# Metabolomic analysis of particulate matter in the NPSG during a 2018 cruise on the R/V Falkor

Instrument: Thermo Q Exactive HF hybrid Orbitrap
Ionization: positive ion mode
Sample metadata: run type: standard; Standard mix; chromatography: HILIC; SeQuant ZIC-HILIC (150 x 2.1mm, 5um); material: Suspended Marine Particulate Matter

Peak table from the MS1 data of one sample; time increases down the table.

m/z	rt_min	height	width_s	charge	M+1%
117.091	4.04	4.2e4	6	-	-
236.916	4.05	5.5e4	35	-	-
158.027	4.05	5.1e4	62	-	-
332.170	4.05	4.7e4	16	-	-
290.269	4.05	4.5e4	22	-	-
310.186	4.07	5.8e4	15	-	-
239.021	4.07	5.6e4	19	-	-
448.254	4.07	5.5e4	17	-	-
136.022	4.07	5.2e4	7	-	-
193.134	4.07	4.9e4	6	-	-
336.326	4.08	1.1e5	81	-	-
310.310	4.08	1.0e5	309	-	-
408.223	4.08	8.6e4	203	-	-
360.201	4.08	6.9e4	346	-	-
192.102	4.08	5.6e4	9	-	-
138.068	4.08	5.3e4	6	-	-
251.164	4.08	4.0e4	11	-	-
177.127	4.10	8.4e4	186	-	-
277.199	4.10	7.4e4	259	-	-
167.118	4.10	5.9e4	7	-	-
295.190	4.10	5.1e4	44	-	-
111.039	4.10	4.7e4	14	-	-
183.161	4.10	4.6e4	14	-	-
432.259	4.10	4.3e4	5	-	-
173.117	4.10	4.0e4	10	-	-
302.160	4.11	8.7e4	258	-	-
154.123	4.11	5.7e4	18	-	-
112.084	4.11	5.6e4	20	-	-
340.348	4.11	5.3e4	16	-	-
357.190	4.11	5.2e4	131	-	-
199.180	4.11	5.0e4	17	-	-
228.232	4.11	4.7e4	12	-	-
284.149	4.11	4.3e4	6	-	-
127.062	4.11	4.2e4	8	-	-
318.166	4.13	9.3e4	18	-	-
95.049	4.13	7.1e4	6	-	-
227.321	4.13	6.2e4	45	-	-
165.102	4.13	4.9e4	11	-	-
207.102	4.13	3.7e4	10	-	-
172.097	4.14	7.1e4	25	-	-
102.067	4.14	6.2e4	13	-	-
294.155	4.14	5.9e4	174	-	-
243.160	4.14	4.8e4	7	-	-
160.062	4.16	1.1e5	17	-	-
183.113	4.16	4.2e4	31	-	-
406.243	4.17	8.7e4	71	-	-
177.088	4.17	8.4e4	17	-	-
147.117	4.17	8.0e4	86	-	-
488.991	4.17	6.7e4	15	-	-
199.133	4.17	6.6e4	119	-	-
473.396	4.17	5.4e4	14	-	-
289.164	4.17	4.9e4	38	-	-
147.113	4.17	4.8e4	8	-	-
126.103	4.17	4.3e4	7	-	-
198.113	4.17	3.9e4	7	-	-
94.041	4.19	7.2e4	13	-	-
346.186	4.19	5.6e4	22	-	-
408.024	4.19	5.5e4	11	-	-
185.154	4.19	5.5e4	99	-	-
304.212	4.19	5.5e4	15	-	-
224.128	4.19	5.4e4	13	-	-
284.927	4.19	5.2e4	17	-	-
101.108	4.19	5.2e4	10	-	-
422.238	4.19	5.0e4	9	-	-
135.054	4.19	4.7e4	8	-	-
300.180	4.19	4.4e4	5	-	-
139.097	4.19	3.6e4	12	-	-
444.095	4.20	1.0e5	17	-	-
109.051	4.20	9.6e4	16	-	-
95.049	4.20	7.5e4	11	-	-
140.004	4.20	5.6e4	61	-	-
312.910	4.20	4.9e4	17	-	-
165.009	4.20	4.4e4	5	-	-
226.144	4.20	4.3e4	9	-	-
161.132	4.20	4.1e4	10	-	-
153.102	4.22	5.7e4	153	-	-
158.044	4.22	4.9e4	14	-	-
177.113	4.22	4.6e4	31	-	-
162.103	4.22	4.6e4	19	-	-
164.107	4.22	3.6e4	6	-	-
329.196	4.23	4.8e4	9	-	-
325.164	4.23	4.3e4	8	-	-
138.069	4.25	1.1e5	12	-	-
145.979	4.25	5.7e4	49	-	-
216.123	4.25	5.1e4	38	-	-
272.149	4.25	4.2e4	10	-	-
135.945	4.26	5.6e4	17	-	-
343.174	4.26	5.1e4	10	-	-
330.191	4.26	5.0e4	16	-	-
332.170	4.26	4.7e4	7	-	-
271.190	4.26	3.6e4	10	-	-
297.170	4.28	5.0e4	7	-	-
105.045	4.28	4.8e4	9	-	-
220.118	4.28	4.8e4	30	-	-
331.175	4.28	4.5e4	15	-	-
380.192	4.28	3.4e4	7	-	-
390.212	4.29	6.9e4	54	-	-
196.097	4.29	6.0e4	49	-	-
202.108	4.29	5.5e4	43	-	-
167.118	4.29	5.5e4	31	-	-
153.127	4.29	4.7e4	10	-	-
240.123	4.29	3.9e4	15	-	-
466.265	4.29	3.8e4	14	-	-
268.154	4.29	3.4e4	12	-	-
450.270	4.31	4.3e4	25	-	-
140.107	4.31	4.1e4	6	-	-
283.115	4.31	3.8e4	11	-	-
235.133	4.31	3.5e4	6	-	-
179.143	4.32	6.2e4	125	-	-
304.212	4.32	5.0e4	40	-	-
404.228	4.32	4.9e4	43	-	-
152.107	4.34	8.2e4	270	-	-
192.102	4.34	5.3e4	10	-	-
84.045	4.36	4.1e4	4	-	-
122.547	4.37	6.3e4	8	-	-
73.077	4.37	5.0e4	42	-	-
127.112	4.39	4.1e4	18	-	-
299.185	4.39	3.9e4	6	-	-
172.133	4.39	3.8e4	6	-	-
127.050	4.43	3.5e4	6	-	-
95.049	4.45	6.2e4	12	-	-
378.249	4.45	4.6e4	21	-	-
103.051	4.45	4.4e4	6	-	-
160.097	4.45	4.2e4	10	-	-
329.195	4.45	3.3e4	7	-	-
107.050	4.46	5.2e4	15	-	-
272.149	4.46	4.7e4	12	-	-
228.159	4.46	4.6e4	28	-	-
264.181	4.46	4.3e4	16	-	-
165.063	4.48	4.5e4	17	-	-
308.207	4.50	4.5e4	28	-	-
115.070	4.53	6.6e4	20	-	-
191.049	4.54	8.3e4	20	-	-
299.148	4.54	7.2e4	442	-	-
438.270	4.54	5.3e4	41	-	-
244.118	4.54	4.0e4	5	-	-
126.092	4.54	3.7e4	5	-	-
117.102	4.54	3.5e4	13	-	-
422.238	4.56	5.5e4	56	-	-
129.066	4.56	4.3e4	12	-	-
191.107	4.56	4.3e4	11	-	-
239.021	4.56	4.2e4	13	-	-
143.107	4.56	3.8e4	7	-	-
331.175	4.57	3.9e4	7	-	-
159.117	4.57	3.7e4	10	-	-
236.088	4.59	7.9e4	18	-	-
235.054	4.59	7.3e4	20	-	-
176.029	4.59	6.4e4	30	-	-
84.045	4.59	4.3e4	8	-	-
390.248	4.59	4.2e4	17	-	-
220.118	4.59	4.1e4	14	-	-
406.207	4.59	3.7e4	7	-	-
114.055	4.60	6.4e4	51	-	-
360.238	4.60	5.3e4	42	-	-
136.022	4.60	4.3e4	13	-	-
236.916	4.60	4.2e4	17	-	-
102.067	4.60	4.2e4	30	-	-
251.164	4.60	4.1e4	6	-	-
95.049	4.62	7.8e4	9	-	-
138.103	4.62	6.2e4	200	-	-
168.044	4.62	4.6e4	34	-	-
225.149	4.63	5.8e4	165	-	-
273.170	4.63	4.3e4	19	-	-
329.196	4.63	4.0e4	5	-	-
243.207	4.65	6.3e4	120	-	-
228.131	4.65	4.8e4	33	-	-
140.107	4.65	4.5e4	11	-	-
434.239	4.65	4.3e4	24	-	-
297.132	4.65	3.9e4	11	-	-
97.040	4.66	5.0e4	65	-	-
227.091	4.66	3.5e4	18	-	-
108.081	4.69	5.4e4	64	-	-
346.186	4.69	5.3e4	16	-	-
283.115	4.69	5.1e4	62	-	-
207.124	4.69	4.5e4	13	-	-
85.077	4.69	4.2e4	12	-	-
290.269	4.71	4.8e4	7	-	-
177.091	4.71	4.5e4	13	-	-
88.040	4.71	4.4e4	4	-	-
160.097	4.71	4.3e4	15	-	-
142.123	4.71	3.8e4	7	-	-
117.103	4.71	3.2e4	7	-	-
299.185	4.72	3.9e4	8	-	-
192.138	4.74	4.4e4	8	-	-
165.062	4.76	4.8e4	21	-	-
329.195	4.77	4.9e4	5	-	-
177.113	4.79	3.7e4	18	-	-
138.055	4.80	4.4e4	8	-	-
196.133	4.83	5.7e4	317	-	-
251.164	4.83	5.4e4	26	-	-
165.063	4.83	4.8e4	18	-	-
129.066	4.83	4.7e4	13	-	-
286.165	4.83	4.6e4	30	-	-
137.071	4.83	4.5e4	32	-	-
325.163	4.83	4.1e4	12	-	-
313.044	4.85	8.8e4	155	-	-
95.049	4.85	7.6e4	8	-	-
165.127	4.85	5.7e4	260	-	-
184.105	4.85	5.4e4	14	-	-
327.142	4.85	4.9e4	41	-	-
264.181	4.85	4.6e4	15	-	-
224.128	4.85	4.4e4	25	-	-
273.170	4.85	4.3e4	6	-	-
176.092	4.85	4.0e4	13	-	-
357.098	4.88	1.0e5	138	-	-
186.113	4.88	8.7e4	450	-	-
149.133	4.88	5.5e4	27	-	-
88.040	4.88	4.7e4	18	-	-
424.254	4.88	4.4e4	10	-	-
360.238	4.88	4.3e4	30	-	-
179.093	4.88	4.3e4	10	-	-
331.175	4.89	5.1e4	12	-	-
138.066	4.89	4.9e4	98	-	-
106.065	4.89	4.9e4	45	-	-
340.348	4.89	4.6e4	9	-	-
390.248	4.89	4.4e4	17	-	-
297.132	4.89	4.1e4	13	-	-
142.086	4.89	3.9e4	7	-	-
220.118	4.89	3.7e4	8	-	-
167.154	4.91	6.1e4	251	-	-
127.112	4.91	5.2e4	27	-	-
312.910	4.91	3.9e4	18	-	-
105.074	4.91	3.6e4	8	-	-
159.065	4.92	9.7e4	27	-	-
95.049	4.92	7.0e4	5	-	-
316.212	4.92	5.6e4	33	-	-
83.050	4.92	4.9e4	106	-	-
167.118	4.92	4.6e4	39	-	-
381.230	4.92	3.7e4	8	-	-
311.147	4.94	5.3e4	32	-	-
267.121	4.94	4.8e4	60	-	-
95.546	4.94	4.1e4	15	-	-
126.091	4.94	3.9e4	7	-	-
158.027	4.95	6.1e4	83	-	-
332.170	4.95	5.5e4	111	-	-
225.123	4.95	4.6e4	72	-	-
181.108	4.95	4.4e4	34	-	-
299.185	4.95	4.1e4	16	-	-
434.238	4.95	3.9e4	9	-	-
195.102	4.97	1.0e5	379	-	-
103.051	4.97	6.5e4	70	-	-
96.081	4.97	5.5e4	46	-	-
438.270	4.97	4.7e4	7	-	-
335.189	4.97	4.5e4	48	-	-
226.107	4.97	4.5e4	41	-	-
253.105	4.97	4.3e4	15	-	-
96.045	4.97	4.2e4	35	-	-
183.113	4.97	4.0e4	8	-	-
183.160	4.98	5.4e4	120	-	-
450.270	4.98	5.2e4	10	-	-
85.077	4.98	5.1e4	7	-	-
207.124	4.98	5.0e4	18	-	-
154.098	4.98	4.8e4	34	-	-
125.090	4.98	4.8e4	59	-	-
236.916	4.98	4.7e4	5	-	-
346.186	4.98	4.7e4	66	-	-
348.238	4.98	4.0e4	5	-	-
243.159	4.98	3.9e4	7	-	-
340.348	5.01	4.7e4	8	-	-
221.117	5.01	4.0e4	21	-	-
318.155	5.03	6.0e4	5	-	-
325.201	5.03	5.8e4	81	-	-
297.169	5.03	5.7e4	130	-	-
244.191	5.03	5.1e4	80	-	-
396.223	5.03	4.5e4	27	-	-
281.175	5.03	4.4e4	6	-	-
191.106	5.03	4.3e4	24	-	-
227.212	5.04	6.7e4	347	-	-
151.148	5.04	6.1e4	456	-	-
192.102	5.04	4.6e4	37	-	-
175.098	5.04	4.2e4	13	-	-
95.049	5.06	5.8e4	4	-	-
313.143	5.06	5.2e4	125	-	-
189.113	5.06	5.1e4	48	-	-
142.123	5.06	4.1e4	5	-	-
95.546	5.07	3.9e4	16	-	-
271.190	5.07	3.2e4	5	-	-
337.205	5.09	5.0e4	43	-	-
228.131	5.09	4.8e4	17	-	-
162.103	5.09	4.5e4	6	-	-
126.091	5.09	3.8e4	9	-	-
96.081	5.10	5.1e4	114	-	-
167.143	5.10	4.7e4	37	-	-
216.124	5.10	4.5e4	19	-	-
101.079	5.12	3.9e4	16	-	-
111.039	5.12	3.8e4	5	-	-
183.113	5.13	4.5e4	15	-	-
129.066	5.13	4.2e4	26	-	-
160.097	5.13	3.7e4	9	-	-
115.557	5.13	3.3e4	5	-	-
105.045	5.17	5.5e4	121	-	-
207.102	5.17	5.1e4	90	-	-
134.071	5.17	4.2e4	27	-	-
105.066	5.17	3.7e4	18	-	-
95.049	5.18	7.5e4	10	-	-
199.180	5.18	6.7e4	82	-	-
318.154	5.18	3.9e4	5	-	-
220.118	5.20	4.6e4	22	-	-
237.112	5.20	4.5e4	12	-	-
438.270	5.20	4.4e4	16	-	-
216.086	5.20	4.4e4	19	-	-
312.910	5.20	3.5e4	10	-	-
235.133	5.20	3.4e4	9	-	-
107.050	5.21	7.7e4	36	-	-
338.217	5.21	6.9e4	227	-	-
158.118	5.21	5.6e4	23	-	-
112.084	5.21	5.1e4	106	-	-
244.118	5.21	3.7e4	15	-	-
114.055	5.21	3.5e4	6	-	-
259.118	5.23	4.2e4	11	-	-
84.045	5.24	4.3e4	45	-	-
137.071	5.24	3.9e4	22	-	-
327.142	5.24	3.9e4	15	-	-
370.963	5.26	3.9e4	8	-	-
207.124	5.27	4.0e4	6	-	-
127.112	5.29	3.7e4	4	-	-
122.547	5.29	3.7e4	12	-	-
416.067	5.30	1.1e5	21	-	-
149.060	5.30	7.6e4	46	-	-
144.081	5.30	6.5e4	27	-	-
131.049	5.30	5.9e4	20	-	-
295.190	5.30	5.7e4	19	-	-
210.050	5.30	4.9e4	15	-	-
224.128	5.30	4.7e4	33	-	-
139.098	5.30	4.3e4	6	-	-
154.123	5.32	5.9e4	134	-	-
113.096	5.32	5.5e4	40	-	-
268.041	5.32	5.1e4	17	-	-
343.174	5.32	4.9e4	79	-	-
390.248	5.32	4.3e4	19	-	-
268.154	5.32	3.9e4	5	-	-
297.132	5.32	3.8e4	24	-	-
424.254	5.32	3.7e4	6	-	-
269.075	5.33	8.7e4	19	-	-
316.212	5.33	4.7e4	52	-	-
229.082	5.33	4.5e4	19	-	-
311.135	5.33	4.4e4	13	-	-
115.557	5.33	4.3e4	6	-	-
311.147	5.33	4.2e4	30	-	-
344.207	5.33	3.9e4	7	-	-
85.077	5.33	3.9e4	11	-	-
177.113	5.33	3.7e4	16	-	-
102.067	5.33	3.7e4	23	-	-
96.056	5.33	3.5e4	6	-	-
95.049	5.36	7.0e4	8	-	-
369.189	5.36	3.7e4	5	-	-
216.086	5.36	3.6e4	12	-	-
137.107	5.38	3.9e4	19	-	-
177.091	5.39	5.3e4	89	-	-
104.058	5.39	5.1e4	15	-	-
337.205	5.39	4.8e4	67	-	-
160.097	5.39	4.2e4	31	-	-
193.134	5.39	3.7e4	9	-	-
315.142	5.39	3.6e4	10	-	-
119.069	5.41	5.2e4	110	-	-
253.180	5.41	5.1e4	73	-	-
227.091	5.41	3.8e4	14	-	-
340.348	5.41	3.4e4	10	-	-
434.238	5.42	4.5e4	13	-	-
228.159	5.42	4.5e4	19	-	-
207.138	5.42	4.3e4	49	-	-
147.080	5.42	3.6e4	6	-	-
232.191	5.42	3.2e4	11	-	-
259.118	5.44	4.0e4	14	-	-
189.113	5.44	3.9e4	8	-	-
203.092	5.44	3.9e4	29	-	-
95.546	5.44	3.8e4	7	-	-
172.133	5.44	3.3e4	8	-	-
172.181	5.44	3.2e4	10	-	-
165.063	5.47	4.2e4	28	-	-
88.051	5.50	6.7e4	220	-	-
173.117	5.50	4.0e4	6	-	-
136.022	5.50	3.9e4	23	-	-
424.254	5.50	3.7e4	9	-	-
126.091	5.50	3.4e4	5	-	-
289.165	5.50	3.3e4	6	-	-
95.049	5.52	5.7e4	5	-	-
331.175	5.52	4.6e4	29	-	-
162.103	5.52	4.1e4	15	-	-
184.105	5.52	3.5e4	9	-	-
243.159	5.52	3.5e4	7	-	-
193.108	5.52	3.4e4	12	-	-
88.040	5.53	4.0e4	15	-	-
236.916	5.53	3.3e4	7	-	-
161.133	5.55	3.2e4	9	-	-
317.159	5.56	3.3e4	7	-	-
89.060	5.59	3.5e4	12	-	-
214.108	5.61	4.0e4	6	-	-
267.121	5.61	4.0e4	13	-	-
450.270	5.61	3.8e4	13	-	-
96.045	5.62	3.6e4	11	-	-
167.143	5.64	4.5e4	27	-	-
424.254	5.64	4.4e4	10	-	-
136.076	5.64	4.1e4	17	-	-
289.164	5.64	3.9e4	6	-	-
438.270	5.65	4.6e4	18	-	-
165.008	5.65	4.5e4	12	-	-
325.164	5.65	4.0e4	10	-	-
145.979	5.65	3.8e4	4	-	-
137.071	5.67	3.7e4	15	-	-
